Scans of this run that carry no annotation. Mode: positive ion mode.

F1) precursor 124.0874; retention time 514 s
79.0517 <21>, 124.0880 <100>

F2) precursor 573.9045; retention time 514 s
85.1024 <47>, 131.0709 <47>, 167.0898 <50>, 235.1870 <47>, 332.7595 <45>, 387.7692 <47>, 518.8217 <100>, 566.3925 <51>, 567.4054 <46>, 573.8969 <88>

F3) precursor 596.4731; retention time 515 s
80.9919 <13>, 127.1539 <16>, 133.0866 <20>, 177.1178 <20>, 190.9055 <13>, 221.1440 <17>, 327.2002 <13>, 461.7694 <14>, 532.3549 <13>, 596.4745 <100>

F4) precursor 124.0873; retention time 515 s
79.0552 <13>, 124.0876 <100>

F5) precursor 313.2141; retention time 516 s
113.0613 <29>, 155.1360 <25>, 212.9639 <20>, 226.9465 <28>, 311.1284 <29>, 313.2186 <100>

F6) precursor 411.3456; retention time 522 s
189.0166 <1>, 260.9321 <1>, 284.0095 <1>, 332.3431 <1>, 332.9704 <1>, 338.3938 <1>, 359.2209 <1>, 393.9088 <1>, 409.7368 <1>, 411.3458 <100>

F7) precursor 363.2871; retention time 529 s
97.1035 <19>, 158.9626 <14>, 218.9968 <11>, 220.8660 <19>, 234.0054 <11>, 243.9407 <15>, 252.8765 <23>, 297.9491 <23>, 332.8065 <20>, 363.2868 <100>

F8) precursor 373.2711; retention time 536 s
87.0446 <35>, 115.9674 <43>, 150.0893 <34>, 184.8916 <31>, 185.8932 <30>, 190.9113 <33>, 225.2577 <33>, 310.2841 <46>, 334.3102 <30>, 373.2691 <100>

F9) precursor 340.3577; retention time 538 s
131.9235 <7>, 148.8472 <11>, 240.2444 <6>, 270.3212 <6>, 323.3081 <8>, 330.8909 <8>, 333.2421 <8>, 338.1557 <6>, 338.3824 <8>, 340.3598 <100>

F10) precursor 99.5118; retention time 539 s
97.5056 <48>, 99.5103 <100>

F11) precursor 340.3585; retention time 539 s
180.9204 <61>, 184.8942 <40>, 190.9044 <53>, 196.8710 <39>, 237.2189 <36>, 283.2893 <38>, 298.2995 <47>, 321.3141 <43>, 338.1143 <55>, 340.3543 <100>

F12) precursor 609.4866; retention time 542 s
123.0441 <100>, 177.1114 <31>, 249.1568 <49>, 305.2451 <61>, 305.3101 <33>, 381.3345 <77>, 387.3190 <35>, 594.4976 <32>, 599.4600 <36>, 606.6932 <51>

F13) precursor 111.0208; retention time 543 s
100.0108 <93>, 100.9614 <100>

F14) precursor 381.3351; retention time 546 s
90.9776 <2>, 112.8902 <3>, 125.0311 <2>, 198.1087 <2>, 273.0083 <2>, 301.9918 <2>, 363.3041 <2>, 377.1598 <2>, 379.3206 <21>, 381.3350 <100>

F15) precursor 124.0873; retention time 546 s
107.0554 <6>, 124.0875 <100>

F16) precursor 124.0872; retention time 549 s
79.0535 <10>, 124.0868 <100>

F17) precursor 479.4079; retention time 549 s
95.0478 <7>, 164.9128 <7>, 251.1883 <7>, 252.7188 <7>, 283.2995 <7>, 297.2258 <7>, 337.1148 <8>, 394.8284 <6>, 441.2993 <9>, 479.4059 <100>

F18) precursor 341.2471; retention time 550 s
126.1384 <92>, 168.9143 <82>, 231.9454 <58>, 232.1604 <65>, 240.2446 <100>, 252.8737 <82>, 297.1607 <82>, 320.7825 <67>, 339.2462 <88>, 339.2975 <72>

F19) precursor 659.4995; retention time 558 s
323.1079 <18>, 341.2458 <100>, 341.2840 <18>, 343.2379 <19>, 392.1741 <21>, 439.3697 <27>, 495.2583 <19>, 509.2798 <20>, 594.2246 <19>, 613.2627 <21>

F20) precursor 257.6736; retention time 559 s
161.0105 <35>, 190.9995 <34>, 193.0151 <39>, 207.0159 <38>, 209.0312 <46>, 246.1684 <100>, 247.0427 <57>, 247.1583 <36>, 249.0625 <85>, 251.0632 <39>

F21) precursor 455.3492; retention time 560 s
191.0620 <9>, 226.9534 <9>, 251.1438 <14>, 284.8207 <10>, 340.8110 <9>, 342.7691 <9>, 352.8021 <9>, 431.7419 <12>, 452.7021 <10>, 455.3495 <100>

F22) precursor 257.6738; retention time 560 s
87.9781 <50>, 90.9771 <49>, 189.0066 <56>, 193.0098 <48>, 210.0177 <50>, 212.8796 <53>, 246.1648 <84>, 247.0485 <62>, 247.1564 <62>, 249.0581 <100>

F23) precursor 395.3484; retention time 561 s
90.9794 <17>, 158.9638 <16>, 202.9082 <13>, 205.0206 <11>, 226.9525 <38>, 251.0906 <14>, 322.2652 <13>, 322.3223 <12>, 375.3856 <20>, 395.3511 <100>

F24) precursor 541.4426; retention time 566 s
97.1055 <6>, 119.0966 <5>, 181.9620 <6>, 205.9979 <4>, 238.9027 <4>, 272.0069 <4>, 436.4572 <4>, 536.2681 <5>, 537.2630 <4>, 541.4457 <100>

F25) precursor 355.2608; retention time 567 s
115.9606 <34>, 130.0938 <43>, 184.8884 <49>, 242.8486 <35>, 312.3247 <32>, 332.8713 <30>, 337.9065 <59>, 353.1678 <32>, 353.3434 <31>, 355.2628 <100>

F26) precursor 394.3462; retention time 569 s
90.9830 <9>, 322.2496 <14>, 323.2563 <18>, 325.2765 <9>, 336.2676 <9>, 355.2592 <14>, 356.2192 <14>, 368.7852 <9>, 375.3617 <9>, 394.3440 <100>

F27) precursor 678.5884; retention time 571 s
117.0942 <6>, 197.2229 <5>, 227.2024 <71>, 228.2053 <21>, 252.1000 <5>, 255.2330 <100>, 256.2355 <15>, 283.8321 <5>, 362.7754 <5>, 678.5861 <64>

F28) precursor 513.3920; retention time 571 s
200.8662 <4>, 218.9209 <4>, 350.2722 <4>, 382.8064 <3>, 425.3313 <4>, 426.7470 <4>, 447.2951 <4>, 466.3744 <4>, 511.4050 <5>, 513.3927 <100>

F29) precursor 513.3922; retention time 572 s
80.9472 <3>, 168.9272 <3>, 262.2244 <3>, 292.2292 <3>, 337.8086 <4>, 444.2237 <4>, 447.2541 <4>, 447.2835 <2>, 510.5549 <3>, 513.3919 <100>

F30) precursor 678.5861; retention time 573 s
116.8489 <10>, 195.1259 <10>, 202.0510 <9>, 227.2010 <100>, 228.2052 <24>, 241.2594 <11>, 255.2318 <70>, 256.2364 <22>, 267.8819 <10>, 678.5884 <46>

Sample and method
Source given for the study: Homo sapiens
MS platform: maXis
Study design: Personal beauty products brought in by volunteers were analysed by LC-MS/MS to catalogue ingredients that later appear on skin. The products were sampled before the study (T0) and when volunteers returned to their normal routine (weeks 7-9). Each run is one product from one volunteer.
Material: personal beauty product
Method: UPLC-Q-TOF maXis positive mode
Study: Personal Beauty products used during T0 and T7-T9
